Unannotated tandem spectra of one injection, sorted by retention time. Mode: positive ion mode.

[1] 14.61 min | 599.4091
273.0881 38
331.0664 31
432.0670 78
432.3115 100
433.2422 52
475.2997 40
555.2073 53
556.1725 39
569.3474 26
579.3613 34
580.2886 50
581.1749 42
582.4657 39
597.3292 38

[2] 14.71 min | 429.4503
175.0995 17
185.0375 16
189.0707 15
199.1174 14
253.1692 17
261.1606 11
271.1141 15
309.2571 11
311.1939 15
383.2141 12
393.3195 81
394.2118 14
411.3258 100
412.3121 36

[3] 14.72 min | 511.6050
197.0659 14
213.0805 10
255.1464 100
256.1209 18
283.1289 4
283.3342 4
327.1357 7
343.0959 3
371.2112 4
407.3004 3
467.1935 6
492.3811 10
493.2827 6
495.1988 3

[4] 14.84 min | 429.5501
164.0948 20
175.0254 27
185.0420 19
239.2284 18
273.2072 27
309.3384 42
310.2459 33
311.2647 100
343.1219 19
387.1964 23
393.3411 75
410.2852 26
411.3496 98
412.3449 33

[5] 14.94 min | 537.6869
197.1091 16
198.2014 3
213.0304 9
233.0832 5
251.1194 3
252.0182 3
255.0634 100
256.1200 18
281.2623 4
282.2770 7
287.1180 6
371.1134 6
497.0905 3
497.2884 5

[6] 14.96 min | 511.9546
233.0801 38
255.1465 49
256.2395 100
283.1379 74
303.1199 36
327.1862 43
343.1844 35
371.1099 38
424.3263 24
447.2376 26
467.1707 60
477.3218 54
478.1831 29
495.2465 27

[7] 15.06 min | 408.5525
226.1126 26
240.1584 11
255.1026 9
268.1258 24
322.2187 11
350.2649 91
351.2708 26
364.2989 33
365.3140 12
366.2922 100
367.2635 19
380.2784 35
390.2974 32
391.2898 14

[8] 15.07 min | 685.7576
259.0840 20
372.1475 21
417.0223 23
454.5217 100
501.4289 83
519.2850 40
599.1188 73
599.4399 19
600.2140 20
643.2986 33
651.4906 22
665.4597 27
667.4568 43
683.3369 33

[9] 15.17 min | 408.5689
226.1111 34
240.1306 17
268.1257 36
322.2737 13
350.2420 100
351.2643 14
364.2707 34
365.3137 13
366.3143 95
367.2852 27
380.2784 39
381.3079 12
390.2583 22
391.2938 21

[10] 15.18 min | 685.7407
313.2405 42
371.1269 34
419.1780 29
436.2728 35
493.2141 35
513.2720 30
581.2780 63
597.2451 38
599.2208 96
610.8981 36
627.5167 34
643.1762 37
662.9905 39
683.4394 100

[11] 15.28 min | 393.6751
134.1220 4
199.0804 8
211.1262 7
225.1155 4
251.1226 7
267.1737 24
268.1461 100
269.1322 35
270.1248 3
283.2056 4
309.1819 7
323.1820 6
335.2291 17
375.2814 6

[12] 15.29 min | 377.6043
183.1126 10
199.1463 8
213.1612 10
237.1743 7
251.1289 40
252.1114 9
253.1540 20
269.1949 11
283.2134 16
293.2043 100
294.1266 18
297.1968 15
307.2152 18
335.2437 8

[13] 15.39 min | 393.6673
199.1068 8
211.0903 8
241.1037 4
251.1680 5
265.1039 4
267.1339 19
268.1268 100
269.1302 39
270.1443 3
283.2092 5
309.2260 4
323.2232 4
335.2171 15
375.2583 6

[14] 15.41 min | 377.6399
183.0751 9
213.0752 10
237.1680 10
251.1411 41
252.2136 12
253.1840 31
269.2200 13
279.2112 9
283.2278 18
293.1936 100
294.1406 12
297.1877 16
307.1989 19
308.2182 11

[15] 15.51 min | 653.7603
271.1069 12
313.1377 45
314.1291 7
317.1513 4
329.1784 27
330.1080 4
371.1998 100
372.1939 20
486.2840 3

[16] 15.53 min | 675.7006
323.2173 55
336.2465 20
393.2399 22
394.2642 18
419.0588 39
537.1427 24
541.3707 65
592.4630 22
613.3289 19
619.3226 22
637.3820 17
638.4063 25
641.0754 100
657.1690 20

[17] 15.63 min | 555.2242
259.0883 42
273.0592 35
298.3666 56
312.2415 37
328.1368 37
371.0790 54
387.0223 42
423.1783 36
467.2533 37
469.1734 42
511.2176 100
524.3031 41
537.1819 44
539.3271 42

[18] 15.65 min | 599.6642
283.1860 13
327.0223 13
408.3066 25
423.1399 15
429.2214 15
449.1777 21
493.2424 14
511.2650 16
555.2725 96
556.3013 17
582.2266 22
582.4379 16
583.3611 100
588.4613 14

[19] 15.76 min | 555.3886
283.2458 35
298.2828 56
299.3215 37
311.3477 27
313.1200 91
327.1435 30
371.0745 53
387.0648 30
494.3076 27
509.4084 47
511.1770 100
536.4521 30
537.4113 79
538.2571 49

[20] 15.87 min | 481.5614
239.0854 12
254.0916 4
283.0862 22
312.0478 5
314.0716 4
325.1934 20
326.1366 4
343.0403 6
355.1580 100
356.1884 35
357.1922 5
435.2964 5
464.8210 4
465.3003 18

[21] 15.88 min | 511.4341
259.1358 33
283.1628 100
303.0858 49
311.2900 34
327.1732 93
343.0513 57
371.1314 43
423.1716 33
450.1691 34
465.2484 34
467.1615 69
493.3484 60
494.3679 48
495.4086 59

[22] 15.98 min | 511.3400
255.2406 28
283.1244 100
327.1477 98
343.1003 85
358.3575 27
371.1201 70
425.1400 41
448.2573 36
457.3971 25
465.3926 55
467.1854 46
469.2032 26
492.4247 27
495.3395 45

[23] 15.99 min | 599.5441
271.1064 21
296.2053 25
313.1508 21
314.2044 29
402.2726 22
423.2243 25
433.2853 100
538.3076 23
539.2063 24
555.2084 52
563.3530 24
580.2423 20
581.3779 36
597.5184 47

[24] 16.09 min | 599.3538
213.1983 8
233.1157 7
255.0789 37
271.1142 14
303.1725 6
313.1730 100
314.1254 12
433.2698 41
467.1706 14
539.2937 10
555.2866 38
579.3644 6
597.3302 24
597.5305 14

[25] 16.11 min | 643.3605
371.1965 16
427.1982 16
473.1642 100
474.1366 21
475.1128 42
475.2629 14
555.1573 23
556.2430 27
571.4137 18
599.2119 47
600.1832 22
607.3912 25
626.4216 14
641.3058 18

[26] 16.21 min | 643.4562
346.0229 17
413.2281 48
449.1432 16
473.1961 91
474.2072 71
475.1716 81
476.1456 19
487.2097 24
512.2383 20
537.1537 44
571.4052 22
599.2420 100
600.2625 24
607.3743 25

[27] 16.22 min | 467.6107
171.2142 27
196.0755 29
239.0488 55
259.1243 44
283.1234 77
311.0510 25
353.2523 35
354.9437 64
421.2726 100
422.3040 27
423.1795 45
449.2072 37
450.2858 34
451.1900 54

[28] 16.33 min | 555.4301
327.1174 66
371.0837 31
385.6912 53
449.2975 43
461.3922 34
467.1474 34
469.1941 32
482.2291 34
511.2198 100
512.2063 38
519.4497 76
536.4836 39
537.3084 100
538.3505 39

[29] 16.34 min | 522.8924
147.0220 6
239.1720 17
271.2706 13
296.1921 6
298.3607 100
299.2526 13
305.0676 5
357.1620 8
381.1608 8
399.1781 6
439.2219 10
450.3981 9
503.4786 8
504.4174 5

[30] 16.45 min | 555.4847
259.1464 39
276.2490 84
298.2855 49
313.1663 32
327.1790 29
371.1252 53
449.2252 59
453.2469 41
511.1862 100
512.2709 31
520.4944 45
537.4968 47
538.4222 81
551.3139 38

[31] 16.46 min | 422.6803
120.1330 3
134.1147 48
135.0562 7
148.1000 12
294.2798 3
296.1965 15
297.2380 4
322.2059 12
323.2566 3
336.1864 100
337.2253 41
338.2715 5
350.2726 12
351.2755 5

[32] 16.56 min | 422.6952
120.0726 2
134.0795 21
148.1028 16
176.1379 3
251.1469 3
296.1611 6
322.2244 10
323.2010 4
336.2369 100
337.2383 34
338.2385 6
350.2335 12
351.2450 6
352.3213 5

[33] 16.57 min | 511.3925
259.0399 34
283.1683 72
327.1427 100
343.1084 34
423.2248 29
449.2370 34
465.4215 67
467.1831 76
468.3470 25
471.3968 22
492.3937 29
493.1952 23
494.6550 39
495.2057 25

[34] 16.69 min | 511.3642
229.0531 23
283.0521 83
303.1337 40
327.2197 64
343.0750 100
371.0609 35
405.2250 36
465.1482 27
465.3634 31
467.1576 76
491.5263 24
493.2426 30
495.3633 92
509.2047 22

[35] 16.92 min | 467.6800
135.1163 23
149.0651 45
177.1290 20
215.1675 22
239.0735 53
259.0558 45
283.1454 58
311.1111 46
355.0749 35
421.2049 46
423.1858 56
449.1807 24
450.8626 29
451.3184 100

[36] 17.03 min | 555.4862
270.3037 27
298.1703 25
361.0563 36
371.1373 38
385.6769 25
387.1107 47
391.1156 28
423.2228 20
441.2224 21
467.2721 29
511.2289 100
523.3970 27
538.5372 30
539.3279 24

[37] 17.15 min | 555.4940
283.2214 32
298.2267 27
347.0598 30
371.2072 59
387.1957 55
455.3211 28
508.6744 26
509.1237 30
511.2298 100
512.2015 26
537.3705 32
538.4198 68
538.6348 44
539.3083 33

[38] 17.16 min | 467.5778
229.1784 42
239.0910 100
259.0622 57
283.0361 50
354.9895 39
379.1223 37
421.0747 51
421.3806 51
423.2458 73
424.3574 41
449.1841 54
449.3681 45
451.2455 58
465.9784 50

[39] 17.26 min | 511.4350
256.2306 34
283.1597 39
327.1354 39
343.1064 100
344.0995 26
345.0443 27
369.6595 23
371.0170 30
425.0600 24
466.2905 25
467.1879 100
492.3664 30
494.3480 48
495.2159 32

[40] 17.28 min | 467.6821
135.0804 30
239.1465 96
259.0295 69
261.0217 30
283.1536 68
284.2101 40
300.6864 41
354.9967 70
389.1475 28
410.3789 30
421.2356 80
423.1673 88
449.3229 86
451.3469 100

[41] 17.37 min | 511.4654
258.9742 16
283.0880 29
327.1240 29
343.1217 100
371.1631 34
423.1317 30
449.2230 18
465.3759 31
467.2388 38
468.2263 14
493.4247 34
494.4421 23
495.1530 20
495.3558 23

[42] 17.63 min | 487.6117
305.0873 100
315.1935 53
317.8284 24
399.1710 32
401.0957 64
413.2848 38
429.0759 24
441.2384 56
441.9983 29
442.2195 39
443.1592 54
463.1607 27
468.3009 27
471.2389 82

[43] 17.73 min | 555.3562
298.3159 52
300.3407 28
313.3471 25
327.1041 42
387.1236 28
410.9909 24
508.3643 25
511.2366 100
537.2421 48
537.4106 35
538.5203 27
539.8354 32
544.6218 24
553.5007 29

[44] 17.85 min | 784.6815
508.1782 69
549.4468 92
598.3346 64
599.4769 100
607.1781 69
641.4281 97
706.0717 73
727.9907 67
735.8670 61
738.2852 90
756.2027 69
765.4752 65
770.7098 62
776.1795 61

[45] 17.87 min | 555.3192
235.0781 31
298.2381 100
493.2688 23
511.1793 36
520.4861 53
524.2795 23
531.0289 27
531.4979 30
533.0479 22
536.3488 22
537.2889 29
538.3884 67
538.5455 28
550.6628 20

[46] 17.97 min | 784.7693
451.0217 51
498.4291 63
502.2862 100
505.2833 63
575.8001 98
576.5776 48
590.4284 61
599.3345 76
621.9597 45
629.7405 55
676.8031 50
762.4281 48
781.4967 78
782.6635 58

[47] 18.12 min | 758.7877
502.3591 65
504.1867 75
505.0940 76
682.0534 60
686.0844 64
712.7425 79
718.4698 60
722.4942 60
726.0799 58
737.8677 62
739.7099 66
741.4004 57
746.7891 79
750.2332 100

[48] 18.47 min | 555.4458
317.0350 78
361.8819 64
362.8084 51
405.2512 37
467.1403 31
470.0218 28
477.2093 31
498.2740 29
510.8244 45
511.2440 100
515.6787 28
540.5216 29
541.5879 58
544.5161 31

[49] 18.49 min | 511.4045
446.6547 58
449.1658 65
467.2254 90
471.3344 86
485.7081 59
491.3418 57
492.0146 81
493.1092 100
493.9822 51
495.4506 67
498.7683 50
499.2112 72
502.0189 69
502.7119 64

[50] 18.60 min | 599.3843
259.1749 22
484.9284 22
493.1923 51
525.5317 41
534.7056 35
536.0452 29
537.2297 26
555.2080 100
556.2716 41
557.1630 21
576.2074 22
576.9503 31
580.4608 20
593.0874 21

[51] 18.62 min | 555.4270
362.8653 100
492.0929 61
493.7020 44
494.1096 65
495.4787 74
507.9572 48
510.6805 44
511.2452 94
515.1758 49
525.0015 51
543.8168 97
544.9462 95
546.9158 79
552.6693 57

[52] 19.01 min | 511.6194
379.1134 50
467.1840 96
477.8266 48
482.5694 36
485.8571 42
488.4290 43
490.8628 100
493.0788 61
494.7548 56
495.0169 62
495.1632 38
500.7285 37
502.2971 53
505.8476 57

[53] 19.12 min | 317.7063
182.2001 36
202.0217 28
244.8343 25
252.2928 53
275.9640 32
281.1154 36
292.7670 96
293.7386 25
294.8178 35
295.0294 27
295.7357 25
299.1770 100
300.2669 83
310.7751 28

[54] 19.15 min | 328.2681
132.9279 65
166.8785 51
177.1154 54
237.0704 62
254.9645 62
258.1469 60
267.1461 50
293.0574 70
305.0230 51
305.2460 59
305.7587 68
311.1478 100
312.0522 50
325.7137 54

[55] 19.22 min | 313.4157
109.1429 28
123.0358 70
135.0216 34
137.0448 100
139.8690 30
237.2094 41
239.2308 67
257.1315 62
268.2405 33
285.1467 29
287.9283 40
290.7360 39
295.1168 29
311.0850 32

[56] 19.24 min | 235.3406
105.1110 21
146.9438 26
159.1053 100
165.0216 29
175.1284 39
176.1046 71
179.0203 23
185.0206 41
189.1183 94
191.1321 83
193.0756 41
201.0843 20
203.0136 52
207.1046 31

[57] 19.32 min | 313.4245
123.0220 36
137.0594 39
151.1201 84
240.2406 30
249.9507 35
257.2235 80
270.0220 44
284.3034 40
285.9304 33
291.9368 45
292.8658 100
293.2148 35
296.7715 46
302.7407 49

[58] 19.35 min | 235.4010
117.0604 16
131.1174 19
133.0985 21
139.0016 39
159.0694 67
161.0842 17
175.1511 75
176.0984 24
185.0886 56
189.0898 100
191.1248 77
193.0355 18
203.0732 72
207.0043 23

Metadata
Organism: Fungi
Mass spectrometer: amaZon X
Preparation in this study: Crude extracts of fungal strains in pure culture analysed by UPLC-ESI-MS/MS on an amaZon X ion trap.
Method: UPLC-ESI-MS/MS, amaZon X
Material: crude extract of pure fungal culture
Setting: root endosphere isolate
Data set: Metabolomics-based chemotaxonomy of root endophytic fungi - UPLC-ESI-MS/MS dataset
